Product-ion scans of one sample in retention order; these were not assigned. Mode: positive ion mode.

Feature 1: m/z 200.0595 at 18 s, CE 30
strong (>30%): 98.976 114.983 116.972 116.986 158.972 175.985 176.983 177.980
medium (5-30%): 118.967 131.996 132.993 133.991 134.996 135.956 153.967 157.975 158.012 160.046

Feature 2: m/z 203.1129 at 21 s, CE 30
strong (>30%): 98.976 114.983 116.986 118.968 119.019 142.035 153.967 158.973 160.045 176.983 177.980 179.978
medium (5-30%): 101.009 133.991 134.997 135.957 159.971 162.043

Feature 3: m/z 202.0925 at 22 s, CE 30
strong (>30%): 98.976 114.983 116.986 135.956 153.967 158.972 176.983 177.980
medium (5-30%): 73.957 116.973 118.968 119.019 132.993 133.991 134.997 159.971 160.045 175.985

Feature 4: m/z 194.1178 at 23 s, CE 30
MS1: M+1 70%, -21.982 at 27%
strong (>30%): 89.060 135.044 155.154 194.117
medium (5-30%): 54.991 58.066 125.985 149.059 191.154

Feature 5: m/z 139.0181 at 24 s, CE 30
strong (>30%): 58.066 72.082
medium (5-30%): 56.050 57.071 70.066 84.081 116.972
weak (<5%): 55.055 67.055 82.066 86.097 98.976 116.986 117.970 124.112 136.062

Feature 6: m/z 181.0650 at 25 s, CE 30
strong (>30%): 98.976 116.986
medium (5-30%): 116.973 119.019 134.997 139.988 142.035 160.046
weak (<5%): 99.979 118.968 138.992 140.002 140.105 140.991 141.139 142.123 158.013 178.122

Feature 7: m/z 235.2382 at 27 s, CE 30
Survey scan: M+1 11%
strong (>30%): 118.123
medium (5-30%): 119.127 132.138
weak (<5%): 154.942 194.993 213.942 214.939

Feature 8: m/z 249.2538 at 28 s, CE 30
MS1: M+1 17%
strong (>30%): 118.123 132.138
medium (5-30%): 133.142
weak (<5%): 86.097 93.126 164.930 169.006 179.887

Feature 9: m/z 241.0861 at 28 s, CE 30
strong (>30%): 98.976 116.986
medium (5-30%): 103.076 114.983 134.997 140.002 142.035 158.012 158.973 160.046 175.985 176.023 176.983 177.980 178.056
weak (<5%): 119.019 132.993 157.975

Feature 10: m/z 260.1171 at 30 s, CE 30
strong (>30%): 98.976 116.986
medium (5-30%): 134.996 135.957 140.002 158.012 158.973 160.045 164.930 175.985 176.023 176.983 177.044 194.993
weak (<5%): 104.993 114.983 153.967 177.018

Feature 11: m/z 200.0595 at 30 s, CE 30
strong (>30%): 98.976 114.983 116.972 116.986 153.967 158.972 175.985 176.983 177.980
medium (5-30%): 118.968 131.995 132.993 133.990 134.997 135.957 157.974 159.970 160.046

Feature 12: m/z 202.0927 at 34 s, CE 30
strong (>30%): 98.976 114.983 116.986 135.957 153.967 158.972 176.983 177.980
medium (5-30%): 116.973 118.967 119.019 131.995 132.993 133.991 134.996 159.970 160.045 175.985

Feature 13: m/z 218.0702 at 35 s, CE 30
strong (>30%): 98.976 116.986 153.967 176.983 194.993
medium (5-30%): 114.983 118.123 131.996 132.993 134.973 134.996 135.956 152.983 158.012 158.972 175.985 177.981 195.989

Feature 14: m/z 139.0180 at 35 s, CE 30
strong (>30%): 58.066 72.082
medium (5-30%): 56.050 57.071 70.066 84.081 116.972
weak (<5%): 55.055 67.055 86.097 98.976 116.986 117.970 124.112 136.062

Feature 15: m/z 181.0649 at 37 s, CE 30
strong (>30%): 98.976 116.986
medium (5-30%): 116.973 134.997 139.987 140.105 142.035 160.045
weak (<5%): 56.966 99.979 101.009 118.968 119.019 138.993 140.002 142.122 158.013 178.056

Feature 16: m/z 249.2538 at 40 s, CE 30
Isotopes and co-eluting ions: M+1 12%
strong (>30%): 118.123 132.138
medium (5-30%): 133.142
weak (<5%): 105.912 119.126 135.974 234.772

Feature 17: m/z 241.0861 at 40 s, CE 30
strong (>30%): 98.976 116.986
medium (5-30%): 114.983 134.997 140.002 142.035 158.013 158.972 160.045 175.985 176.022 176.983 177.980 178.056
weak (<5%): 59.050 89.060 103.076 119.019

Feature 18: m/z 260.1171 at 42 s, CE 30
strong (>30%): 98.976 116.986
medium (5-30%): 114.983 134.997 140.002 158.013 158.973 160.046 164.930 175.986 176.023 176.983 177.043 177.982 194.993
weak (<5%): 150.028 153.967 193.996

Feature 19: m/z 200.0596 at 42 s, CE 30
strong (>30%): 98.976 114.983 116.972 116.986 158.973 175.985 176.983 177.980
medium (5-30%): 118.968 131.995 132.993 133.991 134.997 135.957 153.967 157.975 158.013 160.046

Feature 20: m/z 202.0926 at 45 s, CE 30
strong (>30%): 98.976 114.983 116.986 135.957 153.967 158.972 176.983 177.980
medium (5-30%): 116.972 118.968 119.019 131.995 132.993 133.991 134.997 159.970 160.045 175.985

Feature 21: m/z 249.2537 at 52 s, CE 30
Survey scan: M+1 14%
strong (>30%): 118.123 132.138
medium (5-30%): 133.142
weak (<5%): 72.082 86.995 117.980 163.985 175.915

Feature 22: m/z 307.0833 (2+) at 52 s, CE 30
strong (>30%): 130.050 177.033
medium (5-30%): 76.022 76.040 84.045 92.078 116.071 131.045 135.822 149.038 179.049 195.198 231.044 235.020 254.669 372.000 412.971 455.868

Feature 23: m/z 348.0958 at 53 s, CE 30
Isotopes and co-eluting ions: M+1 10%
strong (>30%): 345.087 346.090

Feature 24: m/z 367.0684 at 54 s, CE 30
strong (>30%): 63.963 92.080 134.951 146.070 152.055 199.153 202.986 220.062 230.962 242.255 271.890

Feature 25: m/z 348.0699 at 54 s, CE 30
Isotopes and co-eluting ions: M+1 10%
strong (>30%): 345.087 346.090

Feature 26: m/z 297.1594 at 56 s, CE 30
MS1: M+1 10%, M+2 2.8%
strong (>30%): 59.061 239.106
medium (5-30%): 84.056 98.985
weak (<5%): 60.065 81.071 89.060 103.039 136.931 154.942 172.952 213.940 214.938 240.109

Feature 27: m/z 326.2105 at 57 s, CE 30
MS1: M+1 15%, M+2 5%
strong (>30%): 88.113 239.106
medium (5-30%): 283.070
weak (<5%): 89.116 92.077 163.985 284.072

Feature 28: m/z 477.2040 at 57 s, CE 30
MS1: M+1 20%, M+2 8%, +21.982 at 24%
strong (>30%): 239.106
medium (5-30%): 240.109 283.070
weak (<5%): 200.102 241.100 428.322

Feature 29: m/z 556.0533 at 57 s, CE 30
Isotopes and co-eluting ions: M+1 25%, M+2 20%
strong (>30%): 93.020 179.040 181.038 181.999 183.996
medium (5-30%): 57.043 75.993 95.017 110.046 115.001 164.930 177.043 185.994 186.955 236.999 262.907 288.007 290.002

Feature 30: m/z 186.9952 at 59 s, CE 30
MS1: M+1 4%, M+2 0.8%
strong (>30%): 104.993
weak (<5%): 105.996

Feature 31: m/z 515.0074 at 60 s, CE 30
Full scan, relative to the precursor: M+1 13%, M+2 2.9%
strong (>30%): 104.993 186.995 268.998
medium (5-30%): 187.999
weak (<5%): 105.996 268.916 270.002

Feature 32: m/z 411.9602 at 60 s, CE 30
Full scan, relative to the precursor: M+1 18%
strong (>30%): 104.993 186.995
medium (5-30%): 80.949 82.946 186.912 268.915
weak (<5%): 105.996 162.951 164.948 187.999 244.954 246.951 268.997

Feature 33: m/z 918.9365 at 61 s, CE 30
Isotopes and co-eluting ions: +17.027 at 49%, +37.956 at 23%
strong (>30%): 104.993 186.995 268.998
medium (5-30%): 96.922 98.919 120.966 202.969 244.954 246.951 260.928 262.925 270.001 284.972 350.918 351.001 408.961 433.004
weak (<5%): 515.008

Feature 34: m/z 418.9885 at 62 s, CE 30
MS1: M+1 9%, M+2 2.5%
strong (>30%): 104.993 186.995
medium (5-30%): 90.977 172.980
weak (<5%): 105.996 187.999 254.982 268.998

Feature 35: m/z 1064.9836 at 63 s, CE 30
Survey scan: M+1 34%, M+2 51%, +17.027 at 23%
strong (>30%): 186.995 244.954 268.998
medium (5-30%): 104.993 246.951 270.002 284.972 350.918 351.001 408.960 410.957 433.004 490.962 515.008
weak (<5%): 80.948 202.969 326.956 492.960

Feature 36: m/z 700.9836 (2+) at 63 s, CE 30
strong (>30%): 104.993 128.954 186.995 244.954 268.998 292.960
medium (5-30%): 120.967 202.969 246.951 254.982 270.002 284.973 350.918 374.963 408.962 433.006
weak (<5%): 187.999 260.928

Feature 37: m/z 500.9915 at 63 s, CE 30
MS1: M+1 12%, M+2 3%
strong (>30%): 104.993 186.995
medium (5-30%): 90.977 172.980 187.999 254.983 268.998
weak (<5%): 105.996 268.916 270.001

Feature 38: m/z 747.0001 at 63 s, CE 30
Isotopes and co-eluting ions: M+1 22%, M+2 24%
strong (>30%): 104.993 186.995 268.998
medium (5-30%): 244.954 254.983 270.001 350.918
weak (<5%): 172.980 187.999 202.969 268.918 351.001 408.960 433.004

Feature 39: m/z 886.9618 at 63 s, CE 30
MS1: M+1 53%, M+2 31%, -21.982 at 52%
strong (>30%): 104.993 186.995 268.998
medium (5-30%): 202.970 244.954 254.983 270.002 284.972 350.919 351.002 433.005
weak (<5%): 80.949 120.967 187.999 228.984 246.951 408.961 515.007

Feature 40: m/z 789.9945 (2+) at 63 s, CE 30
strong (>30%): 186.995 268.998
medium (5-30%): 202.969 244.954 246.951 270.002 284.972 350.918 351.001 408.960 433.005 490.963 515.007
weak (<5%): 136.940 254.982 300.947 514.925 596.926

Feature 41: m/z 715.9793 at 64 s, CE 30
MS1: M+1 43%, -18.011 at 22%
strong (>30%): 104.993 186.995 244.954 268.998
medium (5-30%): 80.949 96.922 120.967 202.970 246.951 260.928 268.916 270.002 284.972 326.874 350.918 368.843 433.005 450.848

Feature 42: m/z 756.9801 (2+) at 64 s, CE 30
strong (>30%): 104.993 186.995 268.998
medium (5-30%): 120.967 202.969 244.954 246.951 254.984 260.928 262.925 270.002 284.972 344.984 350.918 366.893 433.006 514.924 596.925

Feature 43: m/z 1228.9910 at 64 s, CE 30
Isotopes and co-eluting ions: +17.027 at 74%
strong (>30%): 186.995 268.998
medium (5-30%): 104.993 202.969 244.954 254.983 270.001 284.973 350.918 351.001 408.960 410.958 433.006 490.964 492.958 515.008
weak (<5%): 120.966 246.951

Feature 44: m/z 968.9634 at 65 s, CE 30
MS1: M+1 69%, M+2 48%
strong (>30%): 104.993 186.995 268.998
medium (5-30%): 202.970 244.954 246.951 270.002 284.972 350.920 433.004 515.005
weak (<5%): 120.966 136.940 187.999 254.982 292.960 351.002 408.960

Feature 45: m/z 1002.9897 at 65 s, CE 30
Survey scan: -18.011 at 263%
strong (>30%): 104.993 186.995 268.998
medium (5-30%): 120.967 202.969 244.954 260.928 262.924 284.972 350.917 351.001 433.002
weak (<5%): 98.919 254.983 268.969 270.003 515.007 596.935

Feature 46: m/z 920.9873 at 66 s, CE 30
strong (>30%): 104.993 186.995 268.999
medium (5-30%): 120.967 128.954 202.970 244.956 254.982 260.928 262.925 268.915 270.001 284.973 292.961 350.919 433.005 514.929 515.005

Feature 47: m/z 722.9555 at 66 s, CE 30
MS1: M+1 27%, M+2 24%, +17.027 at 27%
strong (>30%): 104.993 186.995 268.998
medium (5-30%): 80.949 128.953 144.927 202.970 226.989 228.982 244.954 246.952 254.983 268.916 284.972 292.959 350.919 432.922 596.929

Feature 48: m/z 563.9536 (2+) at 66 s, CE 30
strong (>30%): 104.993 136.940 186.996 268.915 350.917 432.922 514.925
medium (5-30%): 120.966 128.954 186.912 202.969 218.943 260.845 268.998 284.889 292.959 366.892 596.924

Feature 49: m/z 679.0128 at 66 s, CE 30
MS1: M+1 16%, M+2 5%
strong (>30%): 104.993 186.995 268.998
medium (5-30%): 268.915 270.002 350.918
weak (<5%): 92.077 186.912 187.999 202.970 271.003 284.973

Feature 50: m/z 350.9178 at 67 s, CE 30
strong (>30%): 104.993 186.995
medium (5-30%): 186.912 268.915
weak (<5%): 105.996 187.999 204.923 268.998

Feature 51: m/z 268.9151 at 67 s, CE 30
strong (>30%): 104.993
medium (5-30%): 186.912 186.995
weak (<5%): 105.996

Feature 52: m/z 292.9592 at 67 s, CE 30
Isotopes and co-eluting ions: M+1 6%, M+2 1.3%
strong (>30%): 128.954
weak (<5%): 104.993

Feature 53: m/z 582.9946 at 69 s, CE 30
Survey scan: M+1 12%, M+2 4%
strong (>30%): 104.993 186.995 268.999
medium (5-30%): 128.953 172.979 186.911 187.999 254.983 268.915 350.919
weak (<5%): 90.977 92.074 144.927 185.036 210.820 226.987 233.782 263.035

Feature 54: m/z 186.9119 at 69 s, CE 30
strong (>30%): 104.993
weak (<5%): 105.996 142.948 186.912

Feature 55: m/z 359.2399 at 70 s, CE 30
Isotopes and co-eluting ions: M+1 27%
strong (>30%): 128.954 359.239
medium (5-30%): 89.060 92.874 143.893 164.930 180.903 238.257

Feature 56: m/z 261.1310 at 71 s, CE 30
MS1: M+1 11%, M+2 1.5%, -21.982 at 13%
strong (>30%): 164.930 261.131
medium (5-30%): 98.976 104.993 132.138 142.948 180.904 181.023
weak (<5%): 96.922 98.919 114.092 116.986 146.155 158.118 160.045 177.044 186.912 244.896

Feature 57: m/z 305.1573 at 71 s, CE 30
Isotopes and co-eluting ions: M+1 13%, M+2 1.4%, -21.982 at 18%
strong (>30%): 305.157
medium (5-30%): 104.993 164.930 186.912 288.860
weak (<5%): 62.983 140.104 148.091 181.024 204.923 244.871 252.777

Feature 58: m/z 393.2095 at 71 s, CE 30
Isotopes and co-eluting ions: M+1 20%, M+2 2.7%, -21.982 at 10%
strong (>30%): 104.993 393.210
medium (5-30%): 62.983 128.954 144.927 149.023 186.912 186.995 226.903 268.914
weak (<5%): 71.986 80.106 204.924 227.271 230.758 237.826

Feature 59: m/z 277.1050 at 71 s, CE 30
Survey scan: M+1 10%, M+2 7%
strong (>30%): 128.954 149.023 277.105
medium (5-30%): 57.071 62.063 96.051 98.976 119.073 158.922 164.929 180.904 219.109 239.226 275.111 275.147

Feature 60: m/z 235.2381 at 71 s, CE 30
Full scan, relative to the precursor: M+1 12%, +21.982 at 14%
strong (>30%): 118.123
medium (5-30%): 132.138
weak (<5%): 92.076 119.127 128.954 130.086 151.941 164.930 214.939

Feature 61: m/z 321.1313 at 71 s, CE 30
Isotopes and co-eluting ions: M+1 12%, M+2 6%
strong (>30%): 104.993 164.930 319.137 321.130
medium (5-30%): 82.024 128.954 180.904 186.214 202.886 280.906 304.836 319.171

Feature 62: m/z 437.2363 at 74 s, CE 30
strong (>30%): 100.854 104.993 128.954 226.904

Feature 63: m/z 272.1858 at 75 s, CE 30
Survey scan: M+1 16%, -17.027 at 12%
strong (>30%): 104.993
medium (5-30%): 58.066 65.941 81.071 105.996 128.953 164.929 272.186
weak (<5%): 52.002

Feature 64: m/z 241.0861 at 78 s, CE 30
strong (>30%): 98.976 116.986
medium (5-30%): 59.050 78.956 103.076 114.983 134.996 140.001 142.948 157.974 158.013 158.973 160.046 175.985 176.024 176.983 177.981 202.887

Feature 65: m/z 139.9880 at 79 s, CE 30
strong (>30%): 58.066 72.082
medium (5-30%): 56.050 57.071 70.066 84.081 116.972
weak (<5%): 55.055 59.069 86.097 98.059 98.976 98.985 113.097 124.112 124.937 138.091 138.128

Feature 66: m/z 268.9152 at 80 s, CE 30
strong (>30%): 104.993 186.912
medium (5-30%): 128.954 204.922 226.904
weak (<5%): 70.881 92.076 108.011 186.995

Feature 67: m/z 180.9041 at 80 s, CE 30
strong (>30%): 98.976 116.986 140.105
medium (5-30%): 98.058 116.972 134.997 138.993 139.988 140.001 142.035 142.948 160.045 178.123 180.904
weak (<5%): 56.966 140.991 141.108 142.122

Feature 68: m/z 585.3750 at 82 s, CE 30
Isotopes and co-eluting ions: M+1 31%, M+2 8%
strong (>30%): 102.092 202.108 585.372
medium (5-30%): 102.133 138.988 292.711

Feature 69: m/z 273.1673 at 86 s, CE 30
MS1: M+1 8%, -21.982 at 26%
strong (>30%): 273.167
medium (5-30%): 58.066 71.087 128.953

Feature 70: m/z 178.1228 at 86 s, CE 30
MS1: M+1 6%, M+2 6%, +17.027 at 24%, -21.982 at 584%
strong (>30%): 98.976 116.986
medium (5-30%): 116.973 118.087 134.996 138.993 140.002 140.104 178.122
weak (<5%): 56.966 97.051 114.983 118.123 119.049 136.997 158.012 158.973 176.143

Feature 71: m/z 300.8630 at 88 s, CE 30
strong (>30%): 59.061 92.079 164.930 180.904
medium (5-30%): 166.084 172.885 180.011

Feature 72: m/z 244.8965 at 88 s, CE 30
strong (>30%): 119.019 142.035 160.045 161.066 164.930 179.076 186.912
medium (5-30%): 80.948 98.976 101.008 104.993 124.087 162.043 170.041 204.921

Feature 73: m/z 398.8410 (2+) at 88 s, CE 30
strong (>30%): 111.044 158.921 164.930 180.904 282.850 627.187
medium (5-30%): 159.120 183.024 285.389

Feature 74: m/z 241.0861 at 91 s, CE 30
strong (>30%): 98.976 116.986
medium (5-30%): 103.076 114.983 134.997 140.002 142.035 157.975 158.013 158.972 160.045 175.985 176.023 176.983 177.980
weak (<5%): 59.050 89.060 159.970

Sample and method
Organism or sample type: Homo sapiens
Instrument: Thermo Q Exactive Orbitrap
Strain: K562
Material: cultured cells
Genotype: IFITM3 overexpression
Run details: group: K562 Oe-IFITM3; chromatography: Reversed phase; ACQUITY UPLC HSS T3 (150 x 2.1mm,1.8um)
Study: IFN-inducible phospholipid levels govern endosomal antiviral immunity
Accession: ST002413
